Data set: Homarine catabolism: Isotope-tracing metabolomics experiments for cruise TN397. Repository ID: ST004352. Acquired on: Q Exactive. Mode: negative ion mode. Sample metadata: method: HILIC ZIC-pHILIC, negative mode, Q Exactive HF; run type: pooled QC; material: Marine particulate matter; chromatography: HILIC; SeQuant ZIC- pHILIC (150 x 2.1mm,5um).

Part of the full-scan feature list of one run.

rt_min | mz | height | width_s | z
24.67 | 112.9982 | 2.6e5 | 73 | -
24.67 | 112.0029 | 1.8e5 | 70 | -
24.67 | 129.0547 | 1.1e5 | 84 | -
24.67 | 147.0555 | 4.5e4 | 13 | -
24.69 | 139.0140 | 1.3e5 | 71 | -
24.69 | 99.0270 | 9.2e4 | 44 | -
24.69 | 90.0184 | 6.1e4 | 9 | -
24.69 | 179.0455 | 3.5e4 | 5 | -
24.69 | 244.0839 | 3.5e4 | 11 | -
24.70 | 102.0185 | 2.2e5 | 70 | -
24.70 | 103.0138 | 8.1e4 | 13 | -
24.70 | 191.9751 | 6.7e4 | 30 | -
24.70 | 174.9405 | 5.6e4 | 19 | -
24.70 | 159.0404 | 4.9e4 | 18 | -
24.72 | 88.0029 | 3.2e5 | 72 | -
24.72 | 184.0068 | 3.1e5 | 76 | -
24.72 | 157.1226 | 2.0e5 | 360 | -
24.72 | 214.0815 | 6.9e4 | 9 | -
24.72 | 142.0137 | 5.4e4 | 13 | -
24.72 | 126.0551 | 4.5e4 | 9 | -
24.72 | 107.0114 | 4.0e4 | 24 | -
24.72 | 94.9127 | 3.5e4 | 6 | -
24.73 | 129.0296 | 2.8e5 | 75 | -
24.73 | 116.0244 | 2.2e5 | 83 | -
24.73 | 116.0342 | 1.6e5 | 46 | -
24.73 | 114.0550 | 5.4e4 | 6 | -
24.73 | 174.0302 | 4.8e4 | 5 | -
24.73 | 120.0274 | 4.7e4 | 16 | -
24.73 | 172.9763 | 4.2e4 | 17 | -
24.75 | 61.0038 | 1.1e5 | 16 | -
24.75 | 99.9879 | 4.8e4 | 10 | -
24.75 | 87.0269 | 4.4e4 | 15 | -
24.77 | 94.0287 | 4.2e5 | 73 | -
24.77 | 87.0188 | 2.5e5 | 86 | -
24.77 | 207.9528 | 5.4e4 | 41 | -
24.77 | 120.9713 | 4.3e4 | 10 | -
24.78 | 111.0553 | 4.4e5 | 32 | -
24.78 | 114.0379 | 4.6e4 | 10 | -
24.78 | 147.0191 | 4.1e4 | 13 | -
24.80 | 99.0076 | 9.3e4 | 83 | -
24.80 | 143.0705 | 5.1e4 | 14 | -
24.81 | 101.0233 | 2.7e5 | 90 | -
24.81 | 96.0556 | 1.2e5 | 85 | -
24.81 | 165.0774 | 6.5e4 | 23 | -
24.81 | 204.0888 | 4.6e4 | 8 | -
24.81 | 174.0414 | 4.5e4 | 9 | -
24.81 | 145.0246 | 3.9e4 | 16 | -
24.83 | 66.0166 | 6.5e4 | 27 | -
24.83 | 246.0997 | 3.7e4 | 8 | -
24.84 | 157.0246 | 3.8e4 | 5 | -
24.86 | 208.0725 | 4.6e4 | 13 | -
24.86 | 99.0440 | 4.4e4 | 12 | -
24.89 | 117.0181 | 1.0e5 | 10 | -
24.89 | 109.0145 | 8.6e4 | 5 | -
24.89 | 227.0574 | 4.6e4 | 10 | -
24.91 | 143.1069 | 2.3e5 | 192 | -
24.92 | 87.0440 | 3.8e5 | 214 | -
24.92 | 89.0232 | 2.0e5 | 16 | -
24.92 | 228.0698 | 6.2e4 | 13 | -
24.94 | 84.0079 | 3.8e5 | 72 | -
24.94 | 152.0346 | 3.8e4 | 10 | -
24.95 | 100.0029 | 3.6e5 | 3 | -
24.95 | 101.0345 | 2.5e5 | 3 | -
24.95 | 97.0032 | 2.3e5 | 63 | -
24.95 | 128.0343 | 1.8e5 | 3 | -
